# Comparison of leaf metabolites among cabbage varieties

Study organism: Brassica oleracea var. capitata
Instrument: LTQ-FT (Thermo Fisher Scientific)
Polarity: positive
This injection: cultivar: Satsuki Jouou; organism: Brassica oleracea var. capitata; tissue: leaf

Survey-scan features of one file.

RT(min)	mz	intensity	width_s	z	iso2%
0.37	826.411	8.8e3	13	-	-
0.37	376.047	8.8e3	10	-	-
0.37	822.412	8.2e3	10	-	-
0.37	818.334	8.0e3	17	-	-
0.37	611.270	7.9e3	20	-	-
0.40	236.185	3.4e4	10	-	-
0.48	267.954	7.6e3	8	-	-
0.50	380.032	2.6e4	8	-	-
0.50	269.948	1.8e4	10	-	-
0.50	307.989	1.7e4	13	-	-
0.50	1080.891	1.4e4	22	-	-
0.50	1081.225	1.3e4	24	-	-
0.50	306.980	7.0e3	15	-	-
0.53	236.184	5.1e4	13	-	-
0.53	1102.617	1.6e4	10	1	-
0.53	1080.221	1.1e4	23	-	-
0.53	1123.051	8.6e3	7	-	-
0.53	810.326	8.4e3	12	-	-
0.73	540.612	4.1e4	11	-	-
0.73	311.992	3.4e4	11	-	-
0.73	1102.620	2.0e4	11	-	-
0.73	811.878	1.6e4	8	-	-
0.73	310.994	1.2e4	10	-	-
0.73	1116.058	1.1e4	11	-	-
0.73	307.989	1.1e4	10	-	-
0.73	378.025	1.1e4	8	-	-
0.73	642.275	9.5e3	10	-	-
0.73	215.851	7.6e3	16	-	-
0.73	1123.791	7.3e3	13	1	-
0.73	311.005	6.8e3	17	-	-
0.73	223.579	6.5e3	13	-	-
0.73	378.029	6.5e3	10	-	-
0.73	1233.550	5.7e3	11	-	-
0.76	1220.567	6.9e3	30	-	-
0.76	309.986	6.3e3	9	-	-
0.78	265.954	4.5e4	13	-	-
0.84	843.456	8.9e3	354	-	-
1.01	1101.617	3.1e4	11	1	23
1.01	311.991	2.9e4	7	-	-
1.01	311.988	2.7e4	7	-	-
1.01	818.396	2.4e4	7	-	-
1.01	1101.771	1.7e4	8	1	-
1.01	539.625	1.7e4	16	-	-
1.01	1495.728	1.4e4	8	-	-
1.01	539.612	1.4e4	13	-	-
1.01	376.028	1.3e4	8	-	-
1.01	818.368	1.1e4	8	2	-
1.01	215.848	1.1e4	5	-	-
1.01	818.897	8.6e3	13	-	-
1.01	1218.476	7.9e3	11	-	-
1.01	1127.698	6.7e3	13	-	-
1.01	625.250	6.4e3	11	-	-
1.01	1118.650	5.2e3	35	-	-
1.03	1360.765	4.9e4	10	2	-
1.03	1114.557	4.2e4	7	2	-
1.03	641.272	3.7e4	7	1	-
1.03	311.999	2.9e4	7	-	-
1.03	309.986	2.5e4	7	-	-
1.03	834.411	2.4e4	7	2	-
1.03	1102.636	2.2e4	17	1	-
1.03	570.326	2.1e4	13	2	-
1.03	269.948	2.1e4	7	-	-
1.03	657.267	2.0e4	7	-	-
1.03	1080.557	1.7e4	8	3	-
1.03	608.275	1.6e4	8	-	-
1.03	579.271	1.6e4	7	-	-
1.03	829.393	1.4e4	13	2	-
1.03	265.956	1.3e4	10	-	-
1.03	359.750	1.1e4	13	-	-
1.03	1279.564	9.5e3	10	-	-
1.03	308.978	8.6e3	10	-	-
1.03	623.261	8.6e3	8	-	-
1.03	1125.545	7.6e3	7	-	-
1.03	280.006	7.3e3	15	-	-
1.03	235.173	6.8e3	11	-	-
1.03	215.851	6.1e3	13	-	-
1.06	376.031	8.2e3	15	-	-
1.09	313.000	1.1e4	11	-	-
1.29	269.948	6.0e3	8	-	-
1.42	235.179	3.6e4	12	-	-
1.42	818.398	1.3e4	10	-	-
1.42	1495.726	7.8e3	14	-	-
1.42	1118.652	6.9e3	14	-	-
1.42	359.743	6.1e3	14	-	-
1.42	215.849	5.8e3	7	-	-
1.42	267.946	5.7e3	12	-	-
1.46	267.951	1.9e4	15	-	-
1.46	1102.618	6.7e3	32	-	-
1.51	311.001	4.7e4	16	-	-
1.51	380.034	1.8e4	14	-	-
1.51	810.340	1.7e4	8	2	-
1.51	311.999	1.0e4	8	-	-
1.51	307.989	7.8e3	22	-	-
1.62	236.184	2.5e4	11	-	-
1.72	609.269	2.9e4	20	-	-
1.75	540.613	3.7e4	8	-	-
1.75	810.339	2.5e4	8	2	-
1.75	309.986	9.5e3	8	-	-
1.75	379.039	9.2e3	8	-	-
1.75	1141.660	5.2e3	51	-	-
1.99	312.998	9.0e3	14	-	-
2.07	380.032	1.5e4	28	-	-
2.10	818.869	5.2e3	22	-	-
2.13	267.951	4.7e4	5	-	-
2.13	810.438	4.6e4	7	1	-
2.13	810.339	3.3e4	7	2	-
2.13	540.947	3.3e4	7	-	-
2.13	235.183	3.0e4	7	-	-
2.13	812.423	1.8e4	7	-	-
2.13	269.948	1.2e4	8	-	-
2.13	309.986	1.1e4	7	-	-
2.13	379.039	1.0e4	22	-	-
2.13	1217.520	6.8e3	27	-	-
2.13	1101.556	6.5e3	35	1	-
2.13	235.185	5.6e3	14	-	-
2.16	310.994	7.0e3	9	-	-
2.25	1080.891	1.1e4	15	-	-
2.25	611.300	7.1e3	24	-	-
2.25	821.895	5.8e3	13	-	-
2.29	818.395	1.1e4	8	-	-
2.29	359.749	1.1e4	13	-	-
2.29	818.368	1.0e4	6	-	-
2.35	269.814	8.2e3	30	-	-
2.35	309.008	5.5e3	27	-	-
2.35	1115.023	5.4e3	17	-	-
2.35	1218.523	5.4e3	9	-	-
2.38	609.238	4.9e4	15	1	-
2.38	1360.763	3.8e4	15	2	-
2.38	1115.558	3.1e4	15	-	-
2.38	380.032	2.7e4	23	1	-
2.38	1114.554	2.5e4	25	-	-
2.38	834.409	2.4e4	23	2	-
2.38	307.989	2.2e4	9	-	-
2.38	1123.720	1.7e4	29	-	-
2.38	1080.556	1.7e4	15	-	-
2.38	1120.731	1.7e4	9	-	-
2.38	1102.636	1.6e4	24	-	-
2.38	313.992	1.5e4	7	-	-
2.38	570.325	1.4e4	23	-	-
2.38	269.948	1.3e4	15	-	-
2.38	534.937	1.3e4	7	-	-
2.38	307.987	1.0e4	11	-	-
2.38	539.611	1.0e4	19	-	-
2.38	626.345	9.9e3	11	-	-
2.38	609.218	8.0e3	7	-	-
2.38	1361.215	6.3e3	7	-	-
2.38	818.877	5.5e3	11	-	-
2.38	223.583	5.3e3	18	-	-
2.38	236.177	5.2e3	13	-	-
2.44	308.007	2.3e4	11	-	-
2.44	269.948	1.5e4	13	-	-
2.44	812.405	1.1e4	10	-	-
2.44	608.274	1.0e4	25	-	-
2.44	376.043	8.3e3	35	-	-
2.44	359.744	6.8e3	16	-	-
2.51	236.184	3.0e4	10	-	-
2.54	311.992	3.9e4	8	-	-
2.54	641.270	3.3e4	8	-	-
2.54	1102.622	2.7e4	10	-	-
2.54	311.988	2.4e4	8	-	-
2.54	818.369	2.1e4	8	-	-
2.54	818.397	2.1e4	17	2	-
2.54	610.306	1.9e4	17	-	-
2.54	539.620	1.8e4	14	-	-
2.54	359.751	1.8e4	16	-	-
2.54	269.810	1.8e4	17	-	-
2.54	265.949	1.6e4	8	-	-
2.54	376.029	1.5e4	8	-	-
2.54	579.271	1.5e4	39	-	-
2.54	1218.471	1.2e4	12	-	-
2.54	810.974	1.2e4	8	-	-
2.54	1123.790	1.1e4	8	-	-
2.54	312.001	1.1e4	17	-	-
2.54	378.029	1.0e4	21	-	-
2.54	1081.222	1.0e4	13	-	-
2.54	1233.547	1.0e4	10	-	-
2.54	608.266	8.9e3	12	-	-
2.54	378.025	7.7e3	10	-	-
2.54	1217.471	6.5e3	23	-	-
2.67	236.184	2.5e4	14	-	-
3.02	311.001	4.6e4	20	-	-
3.02	1362.770	7.4e3	10	-	-
3.02	844.459	5.9e3	85	-	-
3.05	267.951	5.1e4	12	-	-
3.05	610.262	4.4e4	7	1	-
3.05	235.179	4.4e4	16	1	-
3.05	1360.763	3.3e4	7	-	-
3.05	540.612	3.2e4	7	3	-
3.05	610.273	2.8e4	12	-	-
3.05	1102.620	1.9e4	18	-	-
3.05	311.991	1.9e4	7	-	-
3.05	641.271	1.8e4	10	-	-
3.05	311.988	1.7e4	7	-	-
3.05	834.409	1.7e4	7	-	-
3.05	376.034	1.4e4	7	-	-
3.05	1104.708	1.4e4	9	-	-
3.05	570.326	1.4e4	19	-	-
3.05	267.949	1.3e4	20	-	-
3.05	269.948	1.2e4	12	-	-
3.05	829.389	1.2e4	9	-	-
3.05	1495.711	1.1e4	7	-	-
3.05	265.948	9.9e3	9	-	-
3.05	1080.888	8.6e3	22	-	-
3.05	1116.058	7.9e3	14	-	-
3.05	818.368	7.5e3	11	2	-
3.05	267.954	7.4e3	10	-	-
3.05	822.411	7.3e3	17	-	-
3.05	378.040	6.9e3	21	-	-
3.05	377.048	6.7e3	12	-	-
3.05	540.624	6.2e3	19	-	-
3.05	608.992	5.6e3	11	-	-
3.05	1118.765	5.3e3	26	-	-
3.07	1125.546	5.7e3	31	-	-
3.22	265.954	4.9e4	23	-	-
3.22	540.613	4.1e4	8	-	-
3.22	810.339	3.1e4	23	2	-
3.22	1123.650	2.5e4	24	-	-
3.22	1362.269	2.2e4	26	1	-
3.22	812.422	1.7e4	28	-	-
3.22	834.911	1.5e4	19	-	-
3.22	307.989	1.3e4	16	-	-
3.22	309.986	1.2e4	8	-	-
3.22	579.271	1.0e4	21	-	-
3.22	541.283	9.9e3	10	-	-
3.22	610.241	8.7e3	14	-	-
3.22	609.219	8.6e3	17	-	-
3.22	1217.520	7.6e3	22	1	31
3.22	534.938	6.3e3	12	-	-
3.22	1101.555	6.3e3	8	-	-
3.22	308.009	5.6e3	21	-	-
3.22	812.925	5.4e3	8	-	-
3.22	1115.025	5.4e3	22	-	-
3.31	609.230	6.5e3	29	-	-
3.34	309.004	4.4e4	10	-	-
3.34	308.004	3.8e4	51	-	-
3.34	236.184	3.3e4	11	-	-
3.45	378.035	4.5e4	19	-	-
3.45	311.001	2.8e4	9	-	-
3.45	267.951	1.7e4	9	-	-
3.52	265.953	2.0e4	8	-	-
3.55	376.038	5.0e4	32	-	-
3.55	267.951	2.0e4	12	-	-
3.73	311.001	3.2e4	18	-	-
3.93	810.841	4.0e4	8	2	-
3.93	312.998	3.9e4	8	-	-
3.93	1360.763	3.8e4	8	2	-
3.93	380.032	3.3e4	7	1	-
3.93	1114.555	2.6e4	8	1	-
3.93	834.410	2.5e4	8	2	-
3.93	641.272	2.4e4	8	1	-
3.93	1123.719	1.9e4	35	-	-
3.93	269.948	1.6e4	8	-	-
3.93	1102.637	1.5e4	14	-	-
3.93	309.986	1.3e4	10	-	-
3.93	626.280	1.3e4	8	-	-
3.93	579.271	1.3e4	8	1	-
3.93	313.992	1.3e4	10	-	-
3.93	1116.058	1.3e4	8	-	-
3.93	1080.888	1.2e4	8	-	-
3.93	1080.224	9.8e3	16	-	-
3.93	608.275	9.5e3	8	-	-
3.93	611.300	9.3e3	10	-	-
3.93	818.874	8.2e3	10	-	-
3.93	269.814	8.1e3	14	-	-
3.93	1101.555	7.9e3	10	1	-
3.93	1217.471	7.5e3	20	-	-
3.93	611.266	7.4e3	10	-	-
3.93	312.001	7.3e3	8	-	-
3.93	1118.656	6.9e3	8	-	-
3.93	1220.568	5.7e3	30	-	-
3.93	376.046	5.7e3	10	-	-
3.99	1101.616	8.4e3	20	1	-
4.09	609.269	3.6e4	48	-	-
4.09	236.184	2.6e4	16	-	-
4.09	611.277	5.6e3	16	-	-
4.17	308.004	1.9e4	9	-	-
4.26	235.179	2.5e4	8	-	-
4.36	1126.047	5.6e3	37	-	-
4.41	309.004	4.6e4	16	1	80
4.47	265.955	1.1e4	10	-	-
4.56	1115.024	5.4e3	11	-	-
4.64	1101.615	1.3e4	18	-	-
4.71	307.989	2.3e4	7	-	-
4.71	818.398	1.9e4	18	2	-
4.71	1080.222	1.5e4	9	-	-
4.71	811.879	1.5e4	7	-	-
4.71	608.274	1.3e4	9	-	-
4.71	811.941	1.1e4	12	-	-
4.71	1141.664	9.9e3	14	-	-
4.71	570.827	9.8e3	10	-	-
4.71	1102.775	9.3e3	10	-	-
4.71	611.264	9.2e3	7	-	-
4.71	381.036	8.4e3	30	-	-
4.71	1123.055	8.2e3	14	-	-
4.71	818.373	8.0e3	10	1	-
4.71	1280.565	8.0e3	12	-	-
4.71	829.891	7.6e3	18	-	-
4.71	312.992	7.3e3	12	-	-
4.71	378.028	6.6e3	22	-	-
4.71	1419.195	5.6e3	22	-	-
4.71	818.335	5.5e3	14	-	-
4.90	570.326	5.0e4	15	2	-
4.90	307.989	3.9e4	9	-	-
4.90	311.987	3.4e4	5	-	-
4.90	269.948	2.7e4	8	-	-
4.90	657.267	2.7e4	11	-	-
4.90	1080.222	2.3e4	9	3	-
4.90	265.952	2.1e4	9	-	-
4.90	579.270	2.1e4	8	1	-
4.90	821.408	2.0e4	20	1	-
4.90	539.623	2.0e4	11	-	-
4.90	1495.718	1.9e4	11	-	-
4.90	829.391	1.9e4	13	-	-
4.90	269.813	1.9e4	9	-	-
4.90	312.001	1.8e4	9	-	-
4.90	553.597	1.8e4	9	-	-
4.90	308.978	1.5e4	7	-	-
4.90	1217.468	1.3e4	11	-	-
4.90	1124.760	1.3e4	17	1	-
4.90	1218.521	1.3e4	11	-	-
4.90	610.320	1.3e4	11	-	-
4.90	1336.874	1.0e4	37	-	-
4.90	378.026	1.0e4	11	-	-
4.90	1123.803	9.5e3	9	-	-
4.90	235.173	8.5e3	9	-	-
4.90	1126.552	8.4e3	13	-	-
4.90	1115.023	8.1e3	15	-	-
4.90	382.029	7.9e3	13	-	-
4.90	607.237	6.7e3	13	-	-
4.90	309.982	6.7e3	17	-	-
4.90	223.583	5.9e3	30	-	-
4.93	834.411	4.7e4	9	2	-
4.93	1114.557	3.6e4	9	2	-
4.93	235.176	3.6e4	7	-	-
4.93	309.986	2.1e4	9	-	-
4.93	626.346	1.9e4	5	-	-
4.93	235.184	1.7e4	11	-	-
4.93	1102.617	1.5e4	13	1	-
4.93	236.182	1.1e4	7	-	-
4.93	1233.555	1.0e4	11	-	-
4.93	608.266	9.9e3	9	-	-
4.93	265.948	8.3e3	13	-	-
4.93	1361.660	7.9e3	18	-	-
4.93	235.186	6.1e3	11	-	-
4.95	380.035	3.6e4	7	-	-
4.95	1361.219	1.4e4	9	2	-
4.95	376.043	1.3e4	27	-	-
4.95	810.479	1.3e4	9	2	-
4.95	608.276	1.3e4	9	-	-
5.23	311.995	4.9e4	20	-	-
5.23	309.004	2.7e4	12	-	-
5.44	265.953	3.7e4	14	-	-
5.44	309.986	6.2e3	14	-	-
5.44	1217.520	5.4e3	20	1	-
5.47	267.950	3.5e4	7	-	-
5.47	609.238	3.2e4	9	1	-
5.47	810.338	1.9e4	9	2	-
5.47	307.989	1.4e4	7	-	-
5.47	378.040	6.9e3	28	-	-
5.49	1118.723	5.1e4	10	-	-
5.49	311.992	4.8e4	8	-	-
5.49	1360.762	4.0e4	10	2	-
5.49	641.271	3.9e4	8	1	-
5.49	1114.554	3.8e4	10	2	-
5.49	834.408	3.4e4	8	2	-
5.49	608.274	2.8e4	8	-	-
5.49	380.032	2.7e4	19	-	-
5.49	1495.718	2.6e4	10	-	-
5.49	1080.888	2.6e4	12	-	-
5.49	579.270	2.5e4	10	-	-
5.49	818.397	2.4e4	5	2	-
5.49	269.948	2.1e4	8	-	-
5.49	269.811	2.0e4	10	-	-
5.49	829.390	1.8e4	10	2	-
5.49	818.369	1.7e4	8	2	-
5.49	1120.730	1.4e4	10	-	-
5.49	265.949	1.3e4	12	-	-
5.49	1141.664	1.0e4	31	-	-
5.49	1124.799	9.9e3	9	-	-
5.49	1218.609	9.5e3	14	-	-
5.49	1115.520	9.2e3	12	-	-
5.49	1419.192	8.9e3	8	-	-
5.49	658.267	8.7e3	5	-	-
5.49	613.274	8.3e3	30	-	-
5.49	1123.791	7.6e3	12	-	-
5.70	818.414	4.7e4	10	2	-
5.70	267.951	3.9e4	10	-	-
5.70	810.436	3.5e4	10	1	-
5.70	312.998	2.2e4	14	-	-
5.70	540.612	2.2e4	14	3	-
5.70	810.455	2.1e4	12	1	-
5.70	1362.266	2.0e4	10	-	-
5.70	812.422	1.9e4	12	-	-
5.70	1115.557	1.3e4	12	-	-
5.70	609.229	1.2e4	14	-	-
5.70	307.989	8.8e3	16	-	-
5.70	309.986	6.7e3	12	-	-
5.70	313.992	6.6e3	12	-	-
5.70	378.044	6.2e3	16	-	-
5.70	539.630	5.6e3	20	-	-
